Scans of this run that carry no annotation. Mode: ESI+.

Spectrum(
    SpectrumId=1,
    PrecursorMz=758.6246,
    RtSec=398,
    data={86.098: 1, 124.997: 1, 184.074: 66, 185.075: 5, 198.093: 1, 573.491: 1, 574.502: 1, 575.484: 1, 589.517: 1, 617.527: 1, 629.555: 2, 697.465: 2, 699.484: 1, 723.483: 1, 734.567: 7, 740.618: 1, 756.202: 1, 756.550: 8, 758.617: 100}
)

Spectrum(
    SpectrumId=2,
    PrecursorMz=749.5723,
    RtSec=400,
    data={121.103: 1, 131.086: 1, 133.102: 1, 145.100: 1, 184.072: 2, 266.284: 3, 267.288: 3, 279.268: 3, 280.272: 3, 355.280: 1, 364.261: 42, 365.265: 31, 385.047: 1, 385.274: 81, 386.278: 100, 438.293: 1, 439.302: 1, 508.281: 5, 509.283: 6, 607.509: 4, 608.510: 42, 731.520: 6, 747.134: 1}
)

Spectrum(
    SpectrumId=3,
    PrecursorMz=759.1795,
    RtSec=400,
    data={86.096: 2, 125.000: 5, 184.074: 100, 185.078: 12, 198.090: 1, 364.260: 1, 386.291: 2, 617.520: 2, 734.567: 2, 735.549: 1, 740.594: 4, 740.627: 2, 756.540: 3, 757.545: 2}
)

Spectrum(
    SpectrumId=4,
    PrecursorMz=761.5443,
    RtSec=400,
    data={86.098: 3, 125.001: 8, 166.063: 1, 184.074: 100, 184.963: 2, 185.077: 40, 496.337: 2, 497.340: 3, 505.349: 1, 523.357: 1, 578.522: 2, 759.141: 13}
)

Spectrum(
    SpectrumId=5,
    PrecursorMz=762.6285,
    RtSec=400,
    data={86.098: 2, 125.000: 4, 184.074: 100, 185.077: 47, 186.078: 20, 760.141: 7}
)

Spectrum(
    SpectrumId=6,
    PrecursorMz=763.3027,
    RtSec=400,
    data={86.098: 3, 125.000: 4, 184.074: 100, 185.077: 29, 186.079: 13, 760.157: 1}
)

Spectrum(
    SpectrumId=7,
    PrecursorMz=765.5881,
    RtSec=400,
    data={184.073: 11, 185.077: 5, 186.077: 9, 187.085: 4, 341.303: 1, 386.268: 1, 395.323: 1, 453.291: 1, 579.539: 1, 580.534: 12, 610.527: 7, 623.503: 3, 624.506: 18, 625.519: 12, 706.561: 1, 763.130: 1, 763.391: 1, 765.592: 100}
)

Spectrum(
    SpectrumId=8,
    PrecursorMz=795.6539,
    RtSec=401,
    data={86.098: 2, 125.000: 5, 184.074: 100, 185.077: 30, 654.549: 3, 793.051: 9}
)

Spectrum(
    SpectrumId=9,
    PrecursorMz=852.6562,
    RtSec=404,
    data={184.073: 15, 526.301: 1, 792.497: 2, 793.597: 3, 794.602: 100, 834.600: 4, 835.599: 6, 836.611: 3}
)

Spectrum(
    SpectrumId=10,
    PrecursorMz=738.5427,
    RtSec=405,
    data={58.067: 2, 71.086: 1, 93.070: 1, 133.100: 1, 135.117: 1, 185.068: 3, 269.229: 3, 279.268: 4, 280.302: 1, 287.233: 3, 313.275: 4, 350.246: 2, 363.284: 2, 376.253: 2, 378.283: 4, 498.293: 5, 583.501: 35, 597.477: 5, 597.518: 63, 623.497: 9, 738.537: 100}
)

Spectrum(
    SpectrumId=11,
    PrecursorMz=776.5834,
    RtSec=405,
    data={184.073: 2, 307.298: 1, 354.282: 1, 385.272: 12, 386.276: 21, 387.280: 15, 390.277: 5, 391.279: 10, 392.281: 5, 509.285: 1, 510.289: 1, 633.520: 1, 634.528: 2, 635.536: 100, 758.533: 2, 774.060: 2}
)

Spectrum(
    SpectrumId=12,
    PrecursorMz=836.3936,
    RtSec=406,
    data={86.097: 2, 125.000: 4, 184.074: 100, 185.076: 18, 186.078: 4, 651.531: 2, 820.619: 1, 832.933: 2, 833.901: 2, 834.597: 3}
)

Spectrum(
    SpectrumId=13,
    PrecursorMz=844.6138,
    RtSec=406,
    data={184.074: 18, 786.597: 100, 834.599: 5, 835.597: 7, 836.607: 6, 837.616: 2}
)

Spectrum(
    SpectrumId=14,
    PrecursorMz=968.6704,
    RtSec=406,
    data={147.119: 1, 161.130: 4, 163.147: 1, 171.126: 1, 184.081: 2, 262.253: 17, 280.263: 1, 293.227: 5, 293.246: 1, 299.305: 2, 311.243: 11, 329.249: 1, 385.276: 9, 387.294: 3, 390.281: 3, 596.583: 2, 608.577: 16, 609.520: 11, 609.551: 5, 610.602: 3, 626.587: 86, 627.533: 49, 633.525: 6, 644.593: 10, 673.512: 6, 673.536: 3, 771.588: 2, 774.532: 15, 788.629: 47, 789.558: 3, 789.592: 2, 806.640: 19, 806.690: 3, 908.574: 3, 950.690: 100}
)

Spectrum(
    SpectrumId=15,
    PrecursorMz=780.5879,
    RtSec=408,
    data={184.073: 19, 353.302: 3, 526.328: 1, 625.508: 1, 625.535: 1, 639.532: 43, 780.581: 100}
)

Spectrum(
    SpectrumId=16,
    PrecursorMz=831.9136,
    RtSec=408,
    data={124.999: 1, 184.073: 47, 185.076: 4, 204.042: 5, 807.966: 1, 810.595: 100, 811.601: 93, 812.596: 2}
)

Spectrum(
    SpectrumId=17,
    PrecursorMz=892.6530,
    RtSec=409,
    data={184.073: 13, 707.599: 1, 834.596: 100, 892.640: 32}
)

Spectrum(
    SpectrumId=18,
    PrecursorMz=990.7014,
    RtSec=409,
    data={151.081: 1, 169.086: 1, 184.073: 1, 189.168: 1, 197.081: 23, 203.176: 1, 237.114: 1, 259.259: 1, 265.137: 1, 273.261: 1, 373.118: 1, 545.524: 1, 649.493: 1, 795.584: 1, 795.634: 1, 796.592: 1, 796.625: 1, 797.620: 2, 797.643: 3, 814.613: 1, 814.672: 4, 832.563: 1, 832.586: 1, 908.559: 1, 973.666: 2, 987.536: 1, 990.694: 100}
)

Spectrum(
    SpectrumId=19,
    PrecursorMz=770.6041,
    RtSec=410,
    data={184.074: 24, 627.525: 1, 628.536: 2, 629.542: 10, 770.602: 100}
)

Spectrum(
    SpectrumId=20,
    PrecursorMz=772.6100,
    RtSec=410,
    data={124.998: 1, 164.008: 1, 184.074: 20, 185.075: 4, 186.077: 1, 313.276: 2, 593.512: 1, 603.536: 3, 629.530: 1, 631.547: 4, 713.482: 1, 729.461: 2, 729.491: 2, 770.109: 1, 772.607: 100}
)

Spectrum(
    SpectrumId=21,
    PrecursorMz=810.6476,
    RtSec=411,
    data={86.099: 4, 125.001: 9, 184.074: 100, 184.851: 4, 184.866: 2, 184.963: 7, 185.070: 5, 185.169: 3, 506.360: 3, 524.371: 8, 526.328: 4, 627.532: 2, 807.996: 23}
)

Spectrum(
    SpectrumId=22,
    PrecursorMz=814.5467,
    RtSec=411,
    data={125.000: 5, 184.074: 100, 185.077: 34, 186.079: 25, 187.081: 5, 524.362: 6, 526.329: 4, 629.550: 17, 651.536: 4, 673.512: 23, 771.501: 18, 810.598: 41, 811.969: 4, 812.008: 4}
)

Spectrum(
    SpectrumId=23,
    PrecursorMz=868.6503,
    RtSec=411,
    data={184.074: 11, 810.600: 100, 868.652: 14}
)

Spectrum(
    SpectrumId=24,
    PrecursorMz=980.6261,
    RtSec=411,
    data={184.073: 11, 786.599: 100, 810.584: 1, 980.628: 20}
)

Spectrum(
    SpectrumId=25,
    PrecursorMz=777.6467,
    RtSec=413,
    data={125.001: 1, 184.074: 36, 185.078: 1, 292.303: 1, 361.278: 1, 383.260: 1, 387.290: 10, 388.293: 12, 390.277: 5, 391.281: 3, 510.300: 1, 511.304: 1, 636.542: 8, 718.557: 1, 719.578: 4, 759.544: 1, 759.627: 1, 775.037: 1, 775.123: 1, 775.157: 1, 777.643: 100}
)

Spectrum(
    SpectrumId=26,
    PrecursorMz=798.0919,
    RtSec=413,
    data={125.004: 3, 170.061: 8, 184.074: 66, 185.076: 14, 186.077: 8, 339.298: 2, 341.300: 7, 342.313: 4, 627.539: 4, 628.535: 35, 651.540: 38, 653.531: 4, 653.549: 3, 654.524: 7, 654.555: 9, 655.540: 7, 656.550: 34, 749.501: 3, 749.529: 3, 750.518: 3, 786.600: 100, 787.597: 14, 787.629: 12, 790.610: 4, 792.553: 36, 792.593: 4, 798.082: 9}
)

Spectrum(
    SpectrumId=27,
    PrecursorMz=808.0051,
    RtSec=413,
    data={125.001: 3, 184.074: 100, 185.076: 10, 198.088: 3, 651.530: 2, 652.535: 41, 748.586: 4, 749.511: 2, 749.585: 34, 786.594: 69, 787.605: 55, 788.599: 2, 788.630: 3}
)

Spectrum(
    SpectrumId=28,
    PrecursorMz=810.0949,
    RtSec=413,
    data={86.098: 1, 125.000: 3, 184.074: 100, 626.520: 1, 750.508: 2, 791.643: 3, 792.557: 1, 807.996: 2, 808.585: 1}
)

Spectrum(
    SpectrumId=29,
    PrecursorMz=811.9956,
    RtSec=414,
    data={86.098: 2, 125.000: 5, 184.074: 100, 185.077: 25, 525.374: 1, 808.995: 6}
)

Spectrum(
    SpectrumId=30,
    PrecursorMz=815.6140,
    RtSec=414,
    data={164.007: 2, 184.074: 14, 185.076: 6, 186.078: 3, 630.556: 2, 652.537: 4, 673.518: 2, 674.517: 25, 692.524: 1, 771.487: 1, 772.493: 18, 811.596: 1, 812.907: 1, 813.011: 1, 815.622: 100}
)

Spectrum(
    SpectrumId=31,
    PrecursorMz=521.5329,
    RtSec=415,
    data={82.064: 1, 252.270: 8, 253.272: 10, 256.266: 3, 257.269: 1, 264.269: 89, 265.272: 100, 282.280: 11, 283.283: 14, 491.500: 4, 491.523: 1, 503.500: 13, 519.833: 3}
)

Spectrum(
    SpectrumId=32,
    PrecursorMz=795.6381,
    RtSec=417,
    data={184.074: 12, 185.077: 2, 651.531: 2, 652.537: 18, 653.539: 21, 654.544: 100}
)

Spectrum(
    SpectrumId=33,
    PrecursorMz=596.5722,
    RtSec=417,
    data={59.064: 27, 264.270: 2, 520.521: 3, 538.512: 1, 596.577: 100}
)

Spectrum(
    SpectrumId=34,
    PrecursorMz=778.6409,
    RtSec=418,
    data={184.073: 19, 628.531: 2, 637.554: 15, 720.588: 100, 769.553: 2, 770.556: 2}
)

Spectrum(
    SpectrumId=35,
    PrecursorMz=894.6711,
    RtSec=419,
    data={184.073: 12, 709.598: 3, 796.672: 1, 812.512: 2, 836.613: 100}
)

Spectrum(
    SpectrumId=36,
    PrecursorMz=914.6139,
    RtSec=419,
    data={184.073: 13, 720.587: 100, 914.623: 28}
)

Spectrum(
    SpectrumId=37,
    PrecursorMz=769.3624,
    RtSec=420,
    data={203.180: 2, 269.227: 1, 330.279: 2, 341.306: 19, 342.309: 8, 395.315: 1, 626.522: 1, 627.533: 72, 628.537: 100}
)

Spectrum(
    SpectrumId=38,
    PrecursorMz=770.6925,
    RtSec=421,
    data={203.180: 1, 331.282: 1, 341.306: 8, 342.309: 11, 343.312: 7, 627.533: 20, 628.537: 30, 629.538: 100, 768.087: 1}
)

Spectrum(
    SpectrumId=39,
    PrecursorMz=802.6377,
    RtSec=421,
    data={184.074: 32, 185.077: 3, 341.306: 3, 342.310: 7, 343.308: 4, 387.288: 3, 413.300: 1, 416.294: 1, 603.533: 22, 627.530: 4, 628.532: 4, 628.566: 1, 629.542: 24, 661.558: 3, 744.584: 100}
)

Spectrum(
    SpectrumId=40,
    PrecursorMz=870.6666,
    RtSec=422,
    data={184.074: 11, 812.614: 100, 870.664: 17}
)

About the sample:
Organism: Mus musculus
Method: positive ion mode
Material: Kidney
Genotype: db/m control
Health: control
Data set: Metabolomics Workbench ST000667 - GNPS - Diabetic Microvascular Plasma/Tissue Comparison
